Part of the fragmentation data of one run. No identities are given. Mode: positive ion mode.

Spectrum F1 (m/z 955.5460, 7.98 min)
128.1167|0.01
175.0883|0.01
184.0534|0.01
333.2337|0.01
334.2398|0.01
390.0241|0.01
517.2711|0.01
541.3675|0.01
587.5392|0.01
679.3337|0.11
680.3318|0.03
681.3348|0.01
793.4828|0.01
794.4897|0.01
953.5580|0.01
955.5460|1.00

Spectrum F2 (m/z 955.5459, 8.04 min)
146.9615|0.06
161.0782|0.03
183.0948|0.03
184.0519|0.04
237.1332|0.03
309.3075|0.03
357.2088|0.03
370.2177|0.03
390.0294|0.07
467.1057|0.03
518.4927|0.03
541.3681|0.12
542.3636|0.07
576.3063|0.03
635.3726|0.03
639.3839|0.03
653.3075|0.14
654.3052|0.03
655.3334|0.03
679.3490|0.04
706.3549|0.04
759.5341|0.05
760.5303|0.03
790.5580|0.04
818.6078|0.04
819.5889|0.04
820.6180|0.03
953.5444|0.03
955.5467|1.00

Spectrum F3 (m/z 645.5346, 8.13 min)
121.0715|0.09
126.0024|0.07
133.0745|0.07
245.2109|0.07
262.2400|0.43
263.2388|0.10
264.2534|0.82
265.2583|0.18
266.2633|0.05
280.2477|0.39
281.2507|0.12
306.2630|0.05
325.2028|0.12
326.2050|0.06
327.2198|0.13
328.2242|0.07
334.2996|0.05
341.1997|0.08
342.2041|0.05
355.1728|0.05
357.1935|0.05
500.4801|0.70
501.4813|0.25
502.4937|1.00
503.4999|0.26
504.5059|0.10
518.4876|0.79
519.4917|0.27
520.5047|0.89
521.5099|0.42
522.5202|0.88
523.5233|0.27
524.5261|0.06
627.5237|0.10
642.4229|0.11
643.4335|0.23

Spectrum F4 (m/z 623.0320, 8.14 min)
289.9303|0.06
290.9136|0.04
291.9261|0.05
331.9432|0.11
351.9498|0.07
353.9460|0.04
373.9592|0.04
393.9631|0.22
395.9598|0.04
413.9695|0.11
415.9656|0.12
455.9830|0.16
457.9774|0.07
475.9895|0.19
477.9855|0.35
478.9853|0.04
540.0041|0.96
541.0061|0.12
558.0139|0.27
623.0317|1.00

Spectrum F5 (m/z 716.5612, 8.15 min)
184.0519|1.00
185.0545|0.04
251.2213|0.05
307.2864|0.07
325.2637|0.39
326.2664|0.11
392.2854|0.10
401.2244|0.04

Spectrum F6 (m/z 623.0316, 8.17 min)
269.9203|0.04
289.9305|0.05
331.9436|0.08
351.9511|0.06
353.9474|0.05
373.9548|0.05
393.9612|0.20
413.9686|0.11
415.9656|0.12
455.9813|0.18
457.9783|0.06
475.9895|0.21
477.9848|0.29
478.9830|0.04
540.0040|0.88
541.0036|0.09
558.0142|0.30
623.0313|1.00

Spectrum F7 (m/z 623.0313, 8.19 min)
125.9621|0.04
287.9328|0.04
289.9320|0.05
290.9118|0.04
291.9252|0.04
311.9354|0.04
331.9425|0.12
333.9423|0.04
351.9510|0.07
353.9462|0.05
373.9542|0.04
393.9629|0.22
395.9559|0.04
413.9696|0.13
415.9647|0.13
455.9835|0.17
457.9791|0.07
475.9882|0.21
477.9857|0.33
540.0040|0.90
541.0065|0.09
558.0138|0.29
623.0321|1.00

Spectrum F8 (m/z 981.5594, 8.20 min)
184.0506|0.02
374.0863|0.01
405.1376|0.01
679.3290|0.07
680.3406|0.03
681.3392|0.01
705.3500|0.03
706.3602|0.01
790.5787|0.01
819.4963|0.01
820.4825|0.01
821.5081|0.01
901.0859|0.01
918.5569|0.01
946.5679|0.01
978.7512|0.01
979.5507|0.01
979.6765|0.01
981.5593|1.00

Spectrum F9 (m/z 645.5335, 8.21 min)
121.0730|0.06
147.0902|0.06
262.2375|0.63
263.2423|0.16
264.2534|0.77
265.2575|0.19
280.2486|0.50
281.2551|0.09
325.2017|0.14
326.2026|0.08
327.2195|0.14
328.2267|0.07
341.1974|0.20
357.1919|0.05
358.1966|0.05
500.4778|0.83
501.4849|0.25
502.4962|0.92
503.4986|0.41
504.5052|0.12
505.5092|0.05
510.3604|0.06
518.4922|0.78
519.1924|0.06
519.4930|0.35
520.5043|1.00
521.5087|0.40
522.5216|0.89
523.5255|0.27
593.1907|0.11
625.2241|0.16
626.2373|0.05
627.5236|0.06
642.4296|0.11
643.2262|0.10
643.4340|0.30

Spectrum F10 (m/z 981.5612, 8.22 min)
147.0377|0.01
184.0536|0.01
347.0855|0.01
357.1989|0.01
365.0951|0.01
679.3315|0.11
680.3304|0.03
681.3364|0.01
705.3486|0.03
706.3591|0.01
768.5883|0.01
783.5460|0.01
819.5020|0.02
820.5412|0.01
979.6137|0.01
981.5612|1.00

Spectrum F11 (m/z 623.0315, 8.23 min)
269.9219|0.04
289.9293|0.05
329.9461|0.03
331.9438|0.09
351.9517|0.07
393.9639|0.15
413.9690|0.10
415.9673|0.11
455.9823|0.12
457.9787|0.04
475.9906|0.18
477.9841|0.31
540.0039|0.72
541.0053|0.09
558.0139|0.24
623.0305|1.00

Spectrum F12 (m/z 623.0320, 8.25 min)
289.9294|0.05
331.9429|0.11
333.9394|0.04
351.9508|0.07
353.9450|0.04
373.9552|0.04
393.9642|0.19
413.9693|0.09
415.9662|0.10
455.9841|0.17
457.9784|0.06
475.9893|0.18
477.9852|0.31
540.0035|0.83
541.0079|0.10
558.0147|0.27
559.0176|0.04
623.0318|1.00

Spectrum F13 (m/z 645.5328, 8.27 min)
95.0508|0.07
97.0691|0.11
119.0570|0.06
121.0710|0.09
126.0018|0.09
133.0729|0.05
135.0871|0.06
256.2493|0.10
262.2381|0.82
263.2425|0.16
264.2530|0.84
265.2572|0.15
280.2505|0.43
281.2502|0.06
325.2022|0.15
326.2050|0.05
327.2199|0.13
339.1815|0.09
341.1991|0.17
357.1894|0.05
371.1672|0.06
500.4801|0.78
501.4832|0.15
502.4942|0.99
503.4970|0.35
504.5046|0.16
518.4905|0.88
519.4909|0.29
520.5051|1.00
521.5108|0.34
522.5198|0.95
523.5280|0.29
626.5083|0.05
642.4250|0.09
643.4296|0.39
643.5204|0.05

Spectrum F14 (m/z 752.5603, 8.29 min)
83.0494|0.05
107.0558|0.05
121.0724|0.10
129.0251|0.06
133.0752|0.11
135.0908|0.09
143.0595|0.04
145.0751|0.06
147.0893|0.06
157.0732|0.06
162.1097|0.05
171.0933|0.04
184.0519|0.68
184.1948|0.05
185.0552|0.21
187.1269|0.06
203.1591|0.10
204.1595|0.08
269.2110|0.14
294.3032|0.07
307.2868|0.08
308.2909|0.08
321.3008|0.14
340.1940|0.05
361.2646|1.00
362.2675|0.20
363.2743|0.05
392.2868|0.31
393.2926|0.05
466.3284|0.07
611.5316|0.11
612.5430|0.07
695.4946|0.13
749.6083|0.04
750.6042|0.05
752.5544|0.05

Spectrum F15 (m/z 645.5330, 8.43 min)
93.0367|0.06
95.0523|0.08
97.0674|0.06
109.0718|0.06
121.0702|0.07
126.0083|0.05
145.0753|0.05
256.2493|0.12
262.2379|0.47
263.2379|0.11
264.2547|0.78
265.2579|0.17
280.2489|0.35
281.2505|0.13
325.2034|0.11
327.2171|0.10
339.1834|0.10
341.2004|0.13
359.2114|0.10
388.1957|0.06
500.4808|0.77
501.4830|0.22
502.4969|0.93
503.4997|0.44
504.4998|0.11
518.4893|0.88
519.4974|0.25
520.5056|1.00
521.5079|0.37
522.5211|0.67
523.5245|0.21
524.5258|0.05
625.4207|0.05
642.4293|0.17
642.9274|0.10
643.4324|0.60

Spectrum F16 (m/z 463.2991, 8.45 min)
176.9612|0.03
197.0198|0.03
224.0475|0.05
225.0258|0.04
325.2025|0.08
351.1683|0.06
377.2999|0.04
463.2981|1.00

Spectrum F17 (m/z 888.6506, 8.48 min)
104.0755|0.38
105.0773|0.03
184.0516|0.38
264.2681|0.03
313.2623|0.13
368.0405|0.06
369.0418|0.03
375.2793|0.09
376.2823|0.03
464.3417|0.04
482.3589|0.28
483.3543|0.05
492.3828|0.03
502.4928|0.03
510.3901|0.25
511.3904|0.05
512.4025|0.03
518.4926|0.07
519.4978|0.03
520.5107|0.20
521.5097|0.07
544.3132|0.03
572.3520|0.04
683.6010|0.03
701.6120|0.23
702.6113|0.12
703.6177|0.03
781.5658|0.04
818.6287|0.03
868.5967|0.04
870.6385|0.07
871.6279|0.03
885.7070|0.03
886.6177|0.09
886.7313|0.03
888.6498|1.00

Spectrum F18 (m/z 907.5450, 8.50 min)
104.0767|0.08
132.0728|0.02
143.1066|0.01
154.9845|0.03
207.9786|0.10
327.2238|0.02
347.0871|0.01
375.2779|0.01
390.0262|0.03
423.2968|0.01
445.2684|0.02
473.3001|0.02
507.2095|0.02
538.5100|0.02
539.5194|0.01
587.5514|0.04
627.4418|0.01
651.3005|0.03
659.3600|0.04
660.3622|0.03
685.6152|0.01
709.5116|0.02
725.6057|0.02
727.6234|0.02
745.4861|0.02
767.4711|0.02
768.6032|0.01
845.4995|0.02
851.5593|0.10
852.5672|0.03
893.6061|0.01
904.6169|0.02
904.7600|0.03
905.6010|0.03
905.7549|0.02
907.5455|1.00

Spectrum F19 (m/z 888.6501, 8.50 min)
104.0757|0.38
105.0780|0.04
154.9850|0.04
184.0500|0.41
207.9793|0.07
305.9684|0.04
313.2598|0.06
314.2684|0.04
368.0451|0.06
375.2816|0.07
464.3424|0.05
482.3580|0.27
483.3560|0.13
489.2405|0.05
492.3903|0.04
502.4891|0.05
503.5004|0.04
510.3891|0.17
511.3983|0.11
518.4908|0.11
520.5070|0.15
521.5116|0.05
544.3131|0.05
572.3417|0.04
683.5886|0.04
685.6087|0.04
701.6092|0.23
702.6091|0.11
799.5790|0.04
818.6058|0.05
870.6357|0.08
871.6371|0.05
885.7086|0.05
886.5413|0.04
886.6218|0.09
888.6507|1.00

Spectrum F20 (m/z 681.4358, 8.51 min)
105.0379|0.06
109.0711|0.07
123.0875|0.06
137.0714|0.07
175.0887|0.06
177.0987|0.08
184.0537|0.08
189.1044|0.06
203.0842|0.05
221.0937|0.05
266.0097|0.07
285.2059|0.06
329.2002|0.06
337.1636|0.06
339.1878|0.06
357.1903|0.05
367.2213|0.05
367.3141|0.08
369.1938|0.26
370.2042|0.07
383.2193|0.05
403.2230|0.05
619.4106|0.05
621.4034|0.08
635.4317|0.05
678.4678|0.05
678.5635|0.08
679.4380|0.08
679.4730|0.09
679.5333|0.07
681.4351|1.00

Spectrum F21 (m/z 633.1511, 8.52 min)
95.0522|0.01
119.0602|0.01
129.0408|0.01
157.0778|0.01
161.1057|0.01
184.8682|0.01
211.0971|0.01
223.0425|0.02
224.0460|0.01
225.0434|0.01
262.2362|0.02
264.2466|0.01
266.1241|0.01
284.9935|0.01
285.9976|0.01
286.9884|0.01
293.1582|0.03
299.0486|0.01
301.0471|0.01
325.2045|0.01
326.2059|0.01
327.2141|0.01
355.1758|0.01
356.0610|0.02
357.0619|0.02
358.0688|0.01
372.0940|0.01
431.0778|0.01
486.4603|0.02
487.4667|0.03
504.4716|0.02
505.4727|0.02
598.3970|0.02
630.4565|0.03
631.4530|0.02
633.1504|1.00

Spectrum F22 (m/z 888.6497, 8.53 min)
85.0687|0.05
104.0753|0.50
184.0510|0.39
207.9794|0.05
350.0258|0.05
357.2663|0.04
368.0432|0.07
375.2806|0.04
419.2464|0.06
482.3575|0.25
483.3560|0.07
489.2404|0.14
490.2445|0.06
492.3793|0.03
502.4957|0.08
510.3875|0.28
511.3914|0.07
518.4880|0.08
520.5063|0.18
521.5078|0.04
544.3138|0.09
572.3494|0.05
683.6064|0.04
684.6010|0.04
701.6087|0.29
702.6171|0.13
818.5917|0.05
819.6087|0.05
870.6436|0.07
871.6431|0.05
884.6934|0.03
885.5096|0.08
885.7148|0.05
886.6300|0.07
886.6960|0.04
888.6488|1.00

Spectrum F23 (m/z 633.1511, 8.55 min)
91.0187|0.01
95.0544|0.01
119.0558|0.01
121.0701|0.02
135.0901|0.03
147.0510|0.01
167.0335|0.02
185.1131|0.01
207.1018|0.01
219.1192|0.02
223.0459|0.02
224.0419|0.02
226.8586|0.01
262.2375|0.02
263.2430|0.03
281.0290|0.01
286.0111|0.02
286.9947|0.02
299.0512|0.04
315.1349|0.01
321.1705|0.04
325.2033|0.01
326.2021|0.02
341.1825|0.01
355.0652|0.01
356.0675|0.02
357.0611|0.03
359.0130|0.01
431.0828|0.01
487.4660|0.03
504.4677|0.01
505.4804|0.03
598.3902|0.01
630.4591|0.03
631.4390|0.05
633.1497|1.00

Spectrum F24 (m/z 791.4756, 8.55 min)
184.0513|1.00
515.2572|0.09
517.2720|0.08
731.5017|0.08
791.4725|0.46

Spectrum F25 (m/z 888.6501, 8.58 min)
104.0759|0.42
184.0517|0.30
280.2503|0.03
305.9683|0.06
368.0414|0.07
376.2884|0.03
387.2797|0.03
482.3576|0.26
483.3612|0.11
489.2401|0.03
492.3778|0.03
502.4864|0.03
510.3899|0.21
511.3976|0.04
518.4932|0.10
519.4973|0.03
520.5081|0.15
521.5113|0.04
544.3073|0.06
572.3420|0.06
629.5494|0.03
683.5965|0.05
685.6209|0.03
701.6075|0.22
702.6157|0.12
759.5206|0.03
799.5898|0.03
818.6021|0.04
819.6138|0.03
868.6118|0.04
870.6403|0.09
871.6362|0.04
872.6209|0.03
886.5353|0.03
886.6229|0.05
888.6509|1.00

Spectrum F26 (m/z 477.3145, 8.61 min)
121.0737|0.02
128.1164|0.03
153.0292|0.34
154.0339|0.08
161.1038|0.03
165.0674|0.12
171.0421|0.03
184.0538|0.02
191.1224|0.02
251.0290|0.02
253.0551|0.02
307.0942|0.02
334.1222|0.03
339.1837|0.05
365.1851|0.20
366.1892|0.09
417.2959|0.02
475.4061|0.03
477.3148|1.00

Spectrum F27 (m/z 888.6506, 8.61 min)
85.0669|0.04
86.0617|0.04
104.0752|0.37
105.0786|0.04
113.1008|0.04
184.0507|0.30
185.0573|0.05
207.9788|0.07
264.2521|0.04
305.9677|0.04
350.0269|0.05
357.2703|0.04
375.2902|0.04
482.3557|0.29
483.3567|0.07
510.3878|0.33
511.3956|0.10
518.4928|0.07
520.5099|0.14
521.5086|0.03
522.5211|0.04
544.3167|0.05
572.3361|0.03
683.6029|0.07
685.6183|0.03
701.6067|0.25
702.6160|0.12
759.5315|0.04
868.6270|0.05
870.6396|0.09
871.6328|0.06
885.6005|0.04
885.7225|0.03
886.5490|0.04
886.6322|0.07
888.6508|1.00

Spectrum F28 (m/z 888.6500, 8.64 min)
104.0755|0.39
184.0520|0.52
185.0571|0.04
207.9766|0.08
284.8022|0.05
305.9695|0.08
357.2706|0.04
368.0396|0.07
375.2821|0.07
465.3477|0.04
482.3566|0.28
483.3578|0.06
502.4918|0.06
510.3919|0.31
511.3949|0.08
518.4965|0.07
519.4927|0.08
520.5046|0.11
521.5013|0.05
544.3109|0.05
572.3363|0.05
683.6001|0.07
701.6048|0.22
702.6130|0.13
759.5325|0.04
799.5907|0.04
818.6155|0.05
870.6387|0.08
871.6365|0.05
884.5414|0.05
884.7024|0.04
885.5578|0.08
885.6961|0.05
886.6201|0.10
886.7141|0.06
888.6476|1.00

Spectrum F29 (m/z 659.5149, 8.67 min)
245.2106|0.07
262.2375|0.67
263.2412|0.16
264.2524|0.05
274.2389|0.05
278.2377|0.07
280.2498|0.06
292.2503|0.05
296.2462|0.13
297.2468|0.05
325.2047|0.04
326.2086|0.09
341.1974|0.10
350.2994|0.06
355.1783|0.04
356.1865|0.06
357.1907|0.06
486.4653|0.07
487.4597|0.05
498.4702|0.05
516.4743|0.65
517.4772|0.30
518.4849|0.06
534.4853|1.00
535.4873|0.41
536.4938|0.09
657.4171|0.07

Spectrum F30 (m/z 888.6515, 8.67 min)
104.0757|0.51
184.0520|0.47
185.0578|0.04
207.9790|0.08
284.8018|0.03
305.9660|0.05
368.0392|0.05
447.2796|0.06
482.3555|0.29
483.3564|0.09
492.3953|0.04
500.4792|0.04
502.5020|0.05
510.3904|0.35
511.3876|0.08
518.4904|0.10
519.4893|0.05
520.5051|0.19
521.5112|0.08
544.3178|0.06
572.3455|0.04
587.5460|0.03
683.5938|0.05
685.6144|0.05
701.6097|0.20
702.6074|0.04
708.5954|0.05
759.5319|0.07
818.6014|0.08
819.6063|0.04
820.6125|0.03
870.6371|0.11
871.6428|0.11
885.7128|0.07
886.6312|0.08
888.6506|1.00

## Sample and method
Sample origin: Sarcophyton glaucum
Acquired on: maXis
Study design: Extracts of soft corals collected around an island in Indonesia were profiled by LC-MS/MS for molecular networking of diterpenoids such as cembranes. Samples are individual coral colonies plus reference samples, with no experimental intervention.
Preparation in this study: Dried coral extracted with dichloromethane-methanol (1:1); reverse-phase C18 LC, ESI positive mode on a Bruker maXis QTOF.
Extract: dichloromethane-methanol (1:1)
Material: soft coral, dried
Setting: marine, 5-30 m depth
Method: C18 reverse phase, ESI positive, maXis
Dataset: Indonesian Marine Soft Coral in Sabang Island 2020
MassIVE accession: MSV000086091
